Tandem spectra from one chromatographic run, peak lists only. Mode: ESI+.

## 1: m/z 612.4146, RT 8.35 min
No.	m/z (Th)	Int.
1	99.081	4
2	164.922	3
3	233.171	3
4	313.199	5
5	371.244	3
6	389.251	5
7	419.249	3
8	447.296	7
9	448.759	3
10	505.334	6
11	561.369	3
12	563.383	6
13	579.383	4
14	612.415	100

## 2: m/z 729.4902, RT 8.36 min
No.	m/z (Th)	Int.
1	99.078	6
2	115.077	8
3	117.091	12
4	131.072	9
5	157.121	8
6	175.133	10
7	239.151	6
8	447.294	6
9	463.290	6
10	637.374	6
11	681.449	6
12	692.452	11
13	695.453	6
14	729.487	100

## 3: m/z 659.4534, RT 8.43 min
No.	m/z (Th)	Int.
1	115.076	47
2	117.056	54
3	117.093	69
4	133.090	38
5	175.100	46
6	233.178	48
7	331.177	38
8	371.247	37
9	389.221	84
10	447.261	100
11	505.303	88
12	563.349	73
13	621.389	76
14	622.392	62

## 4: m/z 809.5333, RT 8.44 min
No.	m/z (Th)	Int.
1	103.041	6
2	115.078	7
3	117.093	21
4	133.086	10
5	175.134	8
6	233.179	9
7	331.208	6
8	389.254	6
9	407.234	5
10	447.283	5
11	448.298	5
12	493.263	6
13	609.355	5
14	809.531	100

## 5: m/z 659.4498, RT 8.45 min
No.	m/z (Th)	Int.
1	99.080	100
2	115.073	54
3	117.056	94
4	117.092	56
5	175.098	53
6	175.132	83
7	233.176	48
8	389.217	57
9	389.252	54
10	429.254	48
11	505.310	97
12	563.349	71
13	564.345	61
14	621.386	58

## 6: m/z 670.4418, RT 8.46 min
No.	m/z (Th)	Int.
1	117.090	5
2	118.093	4
3	175.136	5
4	177.116	4
5	233.175	6
6	447.294	7
7	550.340	5
8	610.074	5
9	621.381	4
10	641.444	6
11	641.943	9
12	642.437	4
13	667.399	4
14	670.440	100

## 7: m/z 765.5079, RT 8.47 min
No.	m/z (Th)	Int.
1	99.080	4
2	103.039	6
3	108.087	8
4	117.092	15
5	157.121	5
6	175.135	9
7	233.176	3
8	309.229	3
9	405.217	4
10	463.257	3
11	637.373	4
12	736.494	3
13	737.000	4
14	765.502	100

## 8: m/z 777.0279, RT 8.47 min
No.	m/z (Th)	Int.
1	99.080	76
2	108.086	51
3	117.092	100
4	157.120	48
5	175.135	99
6	216.119	63
7	333.157	83
8	389.249	49
9	391.197	93
10	507.280	55
11	563.388	51
12	681.404	62
13	739.450	59
14	773.997	59

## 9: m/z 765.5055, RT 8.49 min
No.	m/z (Th)	Int.
1	108.088	5
2	115.075	4
3	117.092	10
4	133.088	3
5	175.134	7
6	233.176	5
7	347.165	3
8	389.249	3
9	447.297	4
10	448.303	4
11	521.289	4
12	695.422	5
13	753.462	5
14	765.502	100

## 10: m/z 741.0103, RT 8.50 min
No.	m/z (Th)	Int.
1	103.040	47
2	108.086	49
3	115.075	47
4	117.092	100
5	147.067	32
6	175.134	71
7	331.210	34
8	361.188	39
9	389.252	52
10	419.224	46
11	535.312	34
12	593.356	36
13	709.444	47
14	714.986	33

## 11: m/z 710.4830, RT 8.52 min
No.	m/z (Th)	Int.
1	103.039	97
2	115.075	42
3	117.092	36
4	133.087	40
5	157.124	36
6	175.132	45
7	219.126	35
8	375.201	68
9	433.243	84
10	491.284	53
11	549.328	100
12	607.370	64
13	665.413	81
14	707.477	32

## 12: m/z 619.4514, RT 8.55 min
No.	m/z (Th)	Int.
1	117.092	12
2	175.134	16
3	309.952	11
4	331.958	25
5	333.951	13
6	351.961	12
7	393.972	38
8	413.977	13
9	415.973	17
10	455.992	29
11	475.996	36
12	477.993	43
13	540.010	100
14	558.019	33

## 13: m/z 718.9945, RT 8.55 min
No.	m/z (Th)	Int.
1	99.083	99
2	103.038	57
3	117.091	100
4	175.134	87
5	233.175	64
6	375.199	76
7	389.258	55
8	425.313	60
9	433.243	66
10	491.281	58
11	607.365	58
12	665.412	57
13	693.481	56
14	715.484	68

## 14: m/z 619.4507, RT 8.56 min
No.	m/z (Th)	Int.
1	117.091	15
2	289.945	16
3	331.955	11
4	351.959	15
5	393.971	30
6	413.982	15
7	415.972	20
8	455.987	22
9	457.986	13
10	475.997	19
11	477.992	30
12	540.009	100
13	541.013	10
14	558.018	30

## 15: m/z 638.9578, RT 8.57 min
No.	m/z (Th)	Int.
1	175.134	42
2	329.206	46
3	331.214	51
4	371.244	68
5	387.233	51
6	389.254	81
7	447.297	87
8	561.367	48
9	564.383	43
10	621.417	55
11	635.410	100
12	635.747	70
13	636.069	78
14	636.407	61

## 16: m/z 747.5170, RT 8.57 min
No.	m/z (Th)	Int.
1	117.091	49
2	157.103	26
3	175.134	54
4	195.120	36
5	291.230	25
6	391.230	28
7	447.296	27
8	507.321	35
9	565.359	31
10	621.419	30
11	740.481	31
12	743.988	54
13	744.492	100
14	744.984	74

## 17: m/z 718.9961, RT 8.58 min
No.	m/z (Th)	Int.
1	108.087	90
2	117.091	50
3	175.133	49
4	233.175	49
5	255.162	46
6	313.201	35
7	433.253	35
8	491.284	58
9	505.335	38
10	659.428	44
11	665.415	49
12	692.459	63
13	715.484	52
14	715.986	100

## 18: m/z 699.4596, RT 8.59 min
No.	m/z (Th)	Int.
1	87.045	4
2	99.079	4
3	103.040	4
4	108.084	4
5	117.091	10
6	177.112	5
7	186.120	4
8	233.177	6
9	255.152	4
10	371.244	4
11	389.246	4
12	564.348	4
13	670.453	8
14	699.459	100

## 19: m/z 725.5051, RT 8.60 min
No.	m/z (Th)	Int.
1	115.075	22
2	117.091	31
3	157.124	23
4	175.135	37
5	331.205	20
6	405.244	28
7	447.295	26
8	463.293	24
9	521.335	23
10	579.366	23
11	721.480	21
12	721.975	36
13	722.473	100
14	722.974	22

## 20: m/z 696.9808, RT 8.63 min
No.	m/z (Th)	Int.
1	117.091	61
2	175.132	47
3	186.120	33
4	233.175	53
5	331.173	39
6	331.201	35
7	389.219	37
8	447.254	56
9	505.301	45
10	506.301	35
11	621.381	61
12	670.456	100
13	670.950	68
14	693.471	83

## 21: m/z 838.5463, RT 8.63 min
No.	m/z (Th)	Int.
1	103.037	6
2	108.086	9
3	115.070	6
4	117.091	15
5	175.133	8
6	180.088	8
7	186.124	15
8	233.175	9
9	319.141	8
10	389.249	10
11	447.294	8
12	505.331	8
13	563.380	6
14	838.547	100

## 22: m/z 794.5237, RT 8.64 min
No.	m/z (Th)	Int.
1	103.039	3
2	108.085	6
3	115.075	8
4	117.091	14
5	137.107	4
6	157.122	6
7	175.132	6
8	186.121	3
9	233.175	3
10	313.197	3
11	405.209	3
12	637.379	3
13	792.171	3
14	794.519	100

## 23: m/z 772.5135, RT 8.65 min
No.	m/z (Th)	Int.
1	103.040	3
2	108.087	4
3	115.077	4
4	117.092	7
5	175.135	7
6	291.216	3
7	419.230	4
8	433.240	3
9	447.294	4
10	535.314	4
11	679.441	3
12	710.440	3
13	744.009	3
14	772.508	100

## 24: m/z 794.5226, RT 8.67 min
No.	m/z (Th)	Int.
1	103.040	5
2	117.091	6
3	186.121	3
4	233.175	3
5	347.164	3
6	371.240	3
7	405.214	3
8	447.299	5
9	463.256	3
10	505.334	3
11	563.373	3
12	695.424	3
13	753.468	3
14	794.523	100

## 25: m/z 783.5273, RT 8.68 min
No.	m/z (Th)	Int.
1	99.080	55
2	103.040	97
3	115.076	55
4	117.091	100
5	175.133	61
6	191.093	86
7	233.174	65
8	347.168	71
9	389.252	60
10	405.204	57
11	505.334	78
12	695.415	71
13	753.460	56
14	781.025	69

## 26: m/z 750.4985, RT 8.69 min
No.	m/z (Th)	Int.
1	87.042	4
2	103.041	4
3	108.086	5
4	115.075	3
5	117.091	5
6	175.134	6
7	186.124	4
8	389.253	4
9	721.493	4
10	721.993	3
11	747.484	4
12	747.816	6
13	748.155	7
14	750.495	100

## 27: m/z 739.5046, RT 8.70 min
No.	m/z (Th)	Int.
1	103.040	59
2	117.093	70
3	161.080	51
4	175.132	76
5	313.199	52
6	375.199	58
7	433.243	100
8	491.284	74
9	549.327	69
10	607.371	45
11	665.412	51
12	723.458	72
13	736.499	68
14	736.998	48

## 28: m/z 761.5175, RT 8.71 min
No.	m/z (Th)	Int.
1	103.039	61
2	117.092	100
3	157.125	36
4	175.135	53
5	313.201	47
6	361.185	51
7	419.224	49
8	477.275	59
9	535.317	39
10	651.393	58
11	709.442	61
12	710.447	38
13	757.984	44
14	758.994	45

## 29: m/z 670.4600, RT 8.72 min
No.	m/z (Th)	Int.
1	99.080	2
2	115.076	4
3	117.091	4
4	157.127	2
5	175.133	2
6	332.213	2
7	389.255	6
8	447.294	6
9	448.303	2
10	505.339	4
11	563.379	3
12	627.362	2
13	668.758	2
14	670.459	100

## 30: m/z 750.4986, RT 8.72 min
No.	m/z (Th)	Int.
1	103.039	3
2	117.092	5
3	157.125	3
4	175.133	4
5	233.177	3
6	389.251	3
7	433.244	2
8	505.341	3
9	549.328	3
10	665.420	2
11	721.494	3
12	747.487	3
13	747.812	2
14	750.498	100

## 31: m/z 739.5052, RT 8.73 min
No.	m/z (Th)	Int.
1	103.039	82
2	117.092	74
3	157.125	38
4	175.136	54
5	313.197	56
6	375.201	45
7	433.241	55
8	434.245	34
9	491.285	55
10	549.328	100
11	607.371	85
12	723.452	43
13	724.465	40
14	736.491	35

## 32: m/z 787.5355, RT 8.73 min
No.	m/z (Th)	Int.
1	87.044	3
2	108.086	3
3	117.092	10
4	175.135	3
5	233.174	4
6	291.224	4
7	389.253	3
8	391.232	3
9	449.277	3
10	505.342	4
11	563.379	3
12	565.361	6
13	681.446	5
14	787.533	100

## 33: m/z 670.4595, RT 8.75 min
No.	m/z (Th)	Int.
1	115.078	2
2	117.091	4
3	157.122	3
4	186.128	2
5	313.202	2
6	331.209	2
7	388.240	2
8	389.254	4
9	447.293	4
10	505.336	4
11	506.338	2
12	563.384	2
13	621.423	2
14	670.460	100

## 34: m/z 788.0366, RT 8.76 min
No.	m/z (Th)	Int.
1	97.065	4
2	117.091	9
3	157.105	4
4	157.122	5
5	166.097	4
6	175.134	6
7	177.118	4
8	239.076	4
9	313.200	4
10	389.257	4
11	447.290	5
12	739.484	5
13	786.507	4
14	788.035	100

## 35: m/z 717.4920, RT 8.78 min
No.	m/z (Th)	Int.
1	99.079	42
2	115.076	36
3	117.054	72
4	117.090	73
5	133.087	39
6	175.134	41
7	233.172	32
8	331.179	30
9	389.218	100
10	447.257	70
11	505.311	48
12	563.355	40
13	621.386	53
14	679.426	56

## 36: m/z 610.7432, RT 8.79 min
No.	m/z (Th)	Int.
1	99.079	62
2	117.092	43
3	175.134	91
4	177.111	45
5	186.123	41
6	371.243	41
7	389.254	100
8	393.209	70
9	447.289	60
10	495.276	54
11	499.309	39
12	534.339	40
13	553.324	54
14	581.346	40

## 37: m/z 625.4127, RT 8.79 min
No.	m/z (Th)	Int.
1	103.039	3
2	331.953	4
3	393.974	5
4	413.977	3
5	415.974	4
6	447.294	4
7	475.990	5
8	477.989	5
9	540.010	14
10	541.010	6
11	558.022	6
12	622.032	100
13	623.036	38
14	625.407	11

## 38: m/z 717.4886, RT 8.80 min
No.	m/z (Th)	Int.
1	115.077	39
2	117.057	31
3	117.092	72
4	175.136	36
5	313.197	35
6	389.217	53
7	389.250	61
8	447.253	57
9	447.294	32
10	505.306	42
11	563.337	53
12	621.384	100
13	624.420	30
14	679.429	33

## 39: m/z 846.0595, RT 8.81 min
No.	m/z (Th)	Int.
1	108.087	6
2	117.093	9
3	131.069	10
4	157.103	6
5	157.124	6
6	175.135	5
7	215.149	5
8	216.116	5
9	447.298	6
10	519.308	4
11	623.359	5
12	797.506	11
13	838.216	4
14	846.058	100

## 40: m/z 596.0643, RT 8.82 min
No.	m/z (Th)	Int.
1	117.091	31
2	133.086	12
3	175.135	13
4	197.115	11
5	331.210	11
6	389.256	17
7	396.240	12
8	407.226	12
9	447.293	30
10	451.251	17
11	505.331	20
12	567.324	11
13	592.883	11
14	596.058	100

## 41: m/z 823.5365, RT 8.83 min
No.	m/z (Th)	Int.
1	103.039	3
2	108.086	4
3	117.090	7
4	118.094	3
5	157.122	5
6	175.133	4
7	186.125	3
8	313.192	3
9	371.244	3
10	389.249	4
11	447.292	3
12	505.330	3
13	695.424	3
14	823.536	100

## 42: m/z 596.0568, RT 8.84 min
No.	m/z (Th)	Int.
1	89.058	12
2	117.094	15
3	133.086	25
4	349.180	16
5	371.234	14
6	389.249	23
7	390.251	17
8	447.290	19
9	476.287	16
10	503.312	14
11	523.302	14
12	563.369	18
13	593.690	12
14	596.051	100

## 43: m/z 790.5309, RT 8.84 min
No.	m/z (Th)	Int.
1	115.073	43
2	117.089	41
3	147.066	64
4	175.134	58
5	233.174	40
6	361.178	40
7	419.226	44
8	447.296	41
9	477.265	49
10	535.308	56
11	651.396	59
12	767.472	39
13	787.518	100
14	788.018	71

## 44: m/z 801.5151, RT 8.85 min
No.	m/z (Th)	Int.
1	99.079	3
2	108.085	3
3	115.075	4
4	117.089	4
5	157.120	4
6	175.132	3
7	389.243	4
8	419.224	3
9	447.282	3
10	505.324	4
11	593.343	3
12	651.382	3
13	772.510	2
14	801.516	100

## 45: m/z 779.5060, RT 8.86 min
No.	m/z (Th)	Int.
1	87.043	3
2	99.077	3
3	108.084	5
4	115.073	4
5	117.089	8
6	133.083	3
7	157.119	4
8	175.130	7
9	447.289	5
10	505.326	5
11	665.396	3
12	723.433	3
13	751.003	3
14	779.502	100

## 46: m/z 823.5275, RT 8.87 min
No.	m/z (Th)	Int.
1	108.084	10
2	115.072	6
3	117.088	15
4	157.119	11
5	175.129	11
6	186.120	6
7	233.170	6
8	331.204	7
9	347.166	7
10	447.318	6
11	505.324	6
12	766.826	6
13	811.496	9
14	823.528	100

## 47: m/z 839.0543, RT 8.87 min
No.	m/z (Th)	Int.
1	87.042	5
2	108.083	5
3	117.089	6
4	133.085	6
5	157.122	4
6	175.130	4
7	233.173	4
8	319.166	3
9	377.203	3
10	389.248	6
11	505.331	4
12	725.457	4
13	837.530	5
14	839.053	100

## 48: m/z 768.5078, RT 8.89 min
No.	m/z (Th)	Int.
1	103.037	79
2	117.089	79
3	157.119	56
4	175.130	48
5	233.171	53
6	375.192	66
7	433.235	100
8	491.275	64
9	549.312	63
10	607.354	49
11	723.442	71
12	765.502	64
13	766.001	99
14	766.809	92

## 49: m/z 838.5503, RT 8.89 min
No.	m/z (Th)	Int.
1	99.080	7
2	101.094	4
3	117.088	11
4	157.099	4
5	175.132	5
6	186.120	5
7	233.171	5
8	331.207	4
9	447.286	11
10	505.331	4
11	563.363	4
12	667.412	4
13	725.446	5
14	838.547	100

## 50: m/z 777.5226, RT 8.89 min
No.	m/z (Th)	Int.
1	103.036	76
2	108.086	67
3	117.089	87
4	175.127	100
5	186.121	64
6	233.170	49
7	331.204	45
8	390.249	44
9	491.269	56
10	505.325	58
11	607.360	66
12	665.399	68
13	723.435	54
14	751.000	60

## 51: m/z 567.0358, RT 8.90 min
No.	m/z (Th)	Int.
1	117.090	22
2	175.128	25
3	186.121	21
4	220.996	19
5	284.292	21
6	314.197	19
7	331.199	25
8	389.248	37
9	403.236	22
10	421.226	23
11	448.295	21
12	533.314	23
13	565.350	21
14	567.030	100

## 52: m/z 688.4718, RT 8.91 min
No.	m/z (Th)	Int.
1	115.073	28
2	117.089	59
3	175.131	50
4	233.171	27
5	255.154	25
6	331.204	52
7	389.245	100
8	447.284	82
9	448.287	24
10	505.323	79
11	506.330	24
12	563.365	45
13	621.408	39
14	679.446	37

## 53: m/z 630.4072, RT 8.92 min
No.	m/z (Th)	Int.
1	99.076	10
2	117.089	19
3	133.084	9
4	177.108	11
5	233.171	10
6	331.097	15
7	343.097	8
8	432.248	9
9	433.271	10
10	447.286	14
11	563.369	8
12	627.701	15
13	628.357	8
14	630.401	100

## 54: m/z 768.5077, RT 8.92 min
No.	m/z (Th)	Int.
1	103.037	92
2	117.089	97
3	157.118	64
4	175.130	56
5	233.172	60
6	375.188	56
7	433.238	68
8	549.318	80
9	607.355	59
10	665.396	65
11	722.797	58
12	765.494	100
13	765.992	58
14	766.499	59

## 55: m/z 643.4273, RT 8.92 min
No.	m/z (Th)	Int.
1	102.065	50
2	115.072	39
3	117.089	89
4	133.084	88
5	157.121	57
6	175.129	100
7	331.202	39
8	389.242	81
9	429.272	40
10	447.289	48
11	448.293	54
12	462.778	45
13	491.292	43
14	641.411	46

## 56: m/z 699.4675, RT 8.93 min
No.	m/z (Th)	Int.
1	99.079	2
2	115.075	2
3	117.088	4
4	175.132	3
5	177.111	2
6	313.192	2
7	331.204	1
8	389.245	4
9	447.285	4
10	505.326	2
11	563.370	2
12	621.411	2
13	679.452	2
14	699.466	100

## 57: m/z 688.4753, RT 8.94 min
No.	m/z (Th)	Int.
1	115.075	25
2	117.089	62
3	157.120	35
4	175.130	44
5	313.193	29
6	331.205	47
7	371.237	31
8	389.246	86
9	447.287	86
10	448.288	24
11	505.327	100
12	563.368	71
13	621.412	45
14	679.450	38

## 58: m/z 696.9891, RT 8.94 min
No.	m/z (Th)	Int.
1	115.075	43
2	117.089	61
3	175.129	60
4	233.172	56
5	313.197	45
6	331.203	45
7	389.246	100
8	447.287	91
9	505.325	60
10	563.366	59
11	621.407	49
12	693.440	38
13	693.778	53
14	694.111	41

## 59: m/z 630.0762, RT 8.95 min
No.	m/z (Th)	Int.
1	117.089	32
2	133.084	20
3	177.115	19
4	233.170	20
5	313.190	23
6	331.102	15
7	389.243	30
8	437.233	24
9	496.291	14
10	505.324	17
11	611.357	31
12	621.420	14
13	628.376	19
14	630.069	100

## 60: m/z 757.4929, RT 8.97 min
No.	m/z (Th)	Int.
1	99.082	5
2	108.086	4
3	115.072	5
4	117.089	8
5	157.120	9
6	175.131	14
7	291.217	5
8	313.190	4
9	389.250	4
10	447.290	5
11	505.323	5
12	651.427	6
13	728.496	4
14	757.493	100

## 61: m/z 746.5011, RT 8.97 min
No.	m/z (Th)	Int.
1	99.081	36
2	108.084	38
3	115.073	58
4	117.052	49
5	117.089	100
6	157.121	52
7	175.134	58
8	233.173	39
9	389.211	77
10	389.246	40
11	447.257	61
12	563.342	42
13	621.381	38
14	679.415	48

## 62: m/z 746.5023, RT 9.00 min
No.	m/z (Th)	Int.
1	99.077	60
2	108.085	67
3	115.075	73
4	117.053	71
5	117.090	67
6	157.121	52
7	175.130	100
8	447.252	77
9	505.293	59
10	505.336	68
11	549.347	61
12	621.374	65
13	679.415	52
14	737.453	52

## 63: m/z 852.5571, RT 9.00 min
No.	m/z (Th)	Int.
1	99.079	5
2	108.085	6
3	115.072	4
4	117.091	11
5	131.068	5
6	157.101	5
7	157.123	9
8	175.132	9
9	186.126	5
10	233.171	6
11	447.290	5
12	621.405	4
13	695.412	8
14	852.555	100

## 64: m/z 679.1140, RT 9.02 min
No.	m/z (Th)	Int.
1	99.080	11
2	108.086	15
3	115.075	22
4	117.090	22
5	133.085	18
6	157.122	16
7	175.131	15
8	177.109	12
9	319.175	10
10	361.220	13
11	389.242	9
12	432.272	9
13	567.332	10
14	679.104	100

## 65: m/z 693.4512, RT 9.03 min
No.	m/z (Th)	Int.
1	99.081	9
2	117.091	22
3	133.085	11
4	144.077	12
5	175.131	16
6	177.111	19
7	233.171	11
8	447.281	9
9	505.339	10
10	520.318	9
11	525.281	10
12	634.083	10
13	691.750	9
14	693.448	100

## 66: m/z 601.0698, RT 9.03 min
No.	m/z (Th)	Int.
1	99.080	59
2	117.090	74
3	233.174	100
4	313.194	79
5	330.201	44
6	349.179	44
7	366.714	43
8	396.243	43
9	407.227	53
10	447.285	59
11	454.273	55
12	523.311	44
13	581.347	54
14	595.367	44

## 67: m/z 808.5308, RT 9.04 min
No.	m/z (Th)	Int.
1	103.040	3
2	117.090	7
3	157.119	3
4	175.132	4
5	233.171	5
6	389.248	5
7	433.236	3
8	447.288	3
9	491.281	3
10	505.330	3
11	549.323	4
12	607.355	3
13	723.453	3
14	808.528	100

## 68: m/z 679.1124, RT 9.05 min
No.	m/z (Th)	Int.
1	87.043	9
2	89.059	9
3	99.080	12
4	108.085	7
5	115.075	8
6	117.089	17
7	133.084	12
8	157.123	7
9	177.110	8
10	221.137	7
11	233.173	10
12	255.151	8
13	676.435	8
14	679.104	100

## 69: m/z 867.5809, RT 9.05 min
No.	m/z (Th)	Int.
1	99.079	4
2	115.074	5
3	117.089	7
4	133.085	4
5	175.130	11
6	215.146	5
7	233.172	5
8	389.250	5
9	435.255	3
10	447.288	5
11	667.416	4
12	841.541	3
13	864.556	3
14	867.578	100

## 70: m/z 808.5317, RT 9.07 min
No.	m/z (Th)	Int.
1	99.078	5
2	115.075	3
3	117.090	8
4	157.123	5
5	175.133	10
6	233.174	3
7	375.199	3
8	389.251	7
9	433.237	4
10	447.292	3
11	491.279	4
12	505.330	4
13	723.452	4
14	808.530	100

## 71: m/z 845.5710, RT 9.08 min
No.	m/z (Th)	Int.
1	99.079	3
2	115.076	5
3	117.091	5
4	157.121	3
5	175.133	3
6	233.172	4
7	389.250	3
8	447.289	6
9	449.271	3
10	505.330	4
11	563.372	3
12	681.435	3
13	797.526	5
14	845.568	100

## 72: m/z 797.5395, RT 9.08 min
No.	m/z (Th)	Int.
1	103.039	62
2	117.090	100
3	157.119	55
4	357.186	52
5	375.197	62
6	433.240	52
7	447.249	54
8	491.278	57
9	549.321	57
10	607.364	53
11	781.483	65
12	794.529	69
13	795.029	95
14	795.529	84

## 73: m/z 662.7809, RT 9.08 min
No.	m/z (Th)	Int.
1	115.074	100
2	117.090	58
3	133.085	58
4	144.075	69
5	177.112	59
6	313.194	56
7	317.189	47
8	349.181	67
9	448.295	46
10	491.291	50
11	523.301	51
12	549.345	51
13	563.374	49
14	597.343	67

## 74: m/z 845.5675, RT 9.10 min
No.	m/z (Th)	Int.
1	99.079	3
2	108.085	4
3	117.090	6
4	157.122	5
5	175.132	7
6	233.176	4
7	333.189	3
8	389.245	6
9	447.292	5
10	505.331	3
11	507.311	3
12	621.411	3
13	681.435	5
14	845.566	100

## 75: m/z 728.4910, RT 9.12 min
No.	m/z (Th)	Int.
1	117.090	3
2	175.133	2
3	177.112	1
4	233.174	1
5	331.207	2
6	389.248	4
7	447.288	3
8	448.295	2
9	505.328	3
10	506.331	1
11	563.371	3
12	564.375	1
13	621.413	2
14	728.490	100

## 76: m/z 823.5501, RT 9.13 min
No.	m/z (Th)	Int.
1	115.074	3
2	117.089	5
3	175.131	3
4	233.172	6
5	389.249	3
6	447.288	5
7	463.281	4
8	679.456	4
9	695.448	4
10	820.188	5
11	820.525	6
12	820.867	4
13	821.199	4
14	823.550	100

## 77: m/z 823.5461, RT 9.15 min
No.	m/z (Th)	Int.
1	117.091	6
2	233.171	5
3	389.244	4
4	447.287	3
5	463.280	3
6	505.330	6
7	521.324	3
8	563.366	4
9	753.482	5
10	820.183	7
11	820.525	10
12	820.859	6
13	821.196	5
14	823.546	100

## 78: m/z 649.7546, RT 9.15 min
No.	m/z (Th)	Int.
1	117.089	16
2	157.120	9
3	166.087	9
4	175.129	11
5	233.171	8
6	313.192	9
7	389.247	13
8	393.200	6
9	440.773	6
10	447.288	11
11	505.324	8
12	563.363	11
13	585.357	7
14	649.752	100

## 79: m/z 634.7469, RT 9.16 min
No.	m/z (Th)	Int.
1	87.043	9
2	89.058	8
3	115.074	9
4	117.090	9
5	255.152	7
6	351.216	9
7	387.224	7
8	389.242	9
9	433.266	7
10	447.279	10
11	476.285	7
12	505.322	8
13	621.404	9
14	634.742	100

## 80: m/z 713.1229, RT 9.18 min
No.	m/z (Th)	Int.
1	115.073	7
2	117.089	10
3	133.083	8
4	175.129	10
5	197.110	5
6	221.132	6
7	233.170	6
8	255.157	5
9	389.241	5
10	418.243	5
11	447.286	6
12	535.327	5
13	621.410	5
14	713.120	100

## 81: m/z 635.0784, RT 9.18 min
No.	m/z (Th)	Int.
1	115.073	6
2	117.089	11
3	133.083	10
4	175.130	8
5	313.195	7
6	360.203	6
7	389.246	16
8	393.205	6
9	447.278	11
10	505.321	14
11	563.359	9
12	621.406	6
13	633.361	5
14	635.073	100

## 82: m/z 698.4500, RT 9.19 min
No.	m/z (Th)	Int.
1	89.058	8
2	117.090	6
3	133.083	9
4	144.075	5
5	177.109	5
6	410.246	5
7	461.281	5
8	476.288	5
9	477.296	5
10	498.294	5
11	623.391	4
12	681.427	5
13	695.436	6
14	698.448	100

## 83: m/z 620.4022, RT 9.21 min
No.	m/z (Th)	Int.
1	117.089	15
2	289.937	13
3	331.948	11
4	353.949	12
5	393.964	29
6	413.969	16
7	415.963	17
8	447.281	11
9	455.978	16
10	475.985	23
11	477.979	45
12	539.996	99
13	558.003	37
14	620.396	100

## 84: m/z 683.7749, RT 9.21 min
No.	m/z (Th)	Int.
1	99.077	7
2	115.072	7
3	117.089	13
4	133.083	8
5	157.121	5
6	175.130	7
7	177.108	7
8	233.170	5
9	349.177	5
10	391.222	5
11	432.252	4
12	637.394	6
13	681.423	5
14	683.769	100

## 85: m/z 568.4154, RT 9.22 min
No.	m/z (Th)	Int.
1	119.083	76
2	145.097	100
3	147.111	55
4	159.113	72
5	161.130	63
6	173.131	52
7	175.146	62
8	185.130	100
9	187.143	52
10	197.131	68
11	209.127	82
12	312.320	54
13	566.357	53
14	566.693	59

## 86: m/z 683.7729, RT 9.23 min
No.	m/z (Th)	Int.
1	87.043	4
2	115.072	7
3	117.089	13
4	133.083	12
5	157.119	4
6	166.088	4
7	175.130	6
8	177.109	7
9	347.199	5
10	389.240	4
11	391.222	4
12	418.245	3
13	505.327	4
14	683.770	100

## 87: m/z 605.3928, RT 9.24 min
No.	m/z (Th)	Int.
1	87.043	8
2	108.083	6
3	115.073	8
4	117.090	14
5	363.188	7
6	389.242	11
7	421.233	10
8	435.246	9
9	447.281	8
10	461.269	7
11	505.325	10
12	563.364	9
13	595.361	6
14	605.387	100

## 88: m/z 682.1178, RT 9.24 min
No.	m/z (Th)	Int.
1	89.057	45
2	99.078	66
3	103.039	40
4	117.089	85
5	133.083	100
6	177.110	55
7	351.216	45
8	389.245	63
9	419.247	43
10	449.264	43
11	477.289	46
12	491.291	41
13	593.372	47
14	669.397	47

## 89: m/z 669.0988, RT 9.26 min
No.	m/z (Th)	Int.
1	87.040	4
2	99.079	5
3	117.089	8
4	133.082	5
5	175.130	6
6	177.110	4
7	347.194	4
8	349.171	4
9	419.247	4
10	432.264	4
11	505.318	4
12	507.313	4
13	563.356	4
14	669.094	100

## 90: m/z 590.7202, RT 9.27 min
No.	m/z (Th)	Int.
1	108.081	10
2	117.090	17
3	175.130	12
4	233.170	10
5	319.168	14
6	331.201	9
7	333.177	12
8	389.243	11
9	435.246	11
10	447.283	12
11	505.328	15
12	551.333	10
13	563.366	13
14	590.714	100

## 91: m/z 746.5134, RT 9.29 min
No.	m/z (Th)	Int.
1	115.073	28
2	117.089	73
3	175.130	66
4	233.171	50
5	313.192	33
6	389.244	100
7	447.286	96
8	448.288	29
9	505.327	69
10	506.328	34
11	563.367	83
12	621.407	77
13	679.449	60
14	737.488	36

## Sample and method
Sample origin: Mus musculus
Acquired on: maXis
Run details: time: day of treatment: d5; treatment stage: Treatment; material: feces; treatment: drinking water only (control); method: C18 reverse phase, positive ESI LC-MS/MS
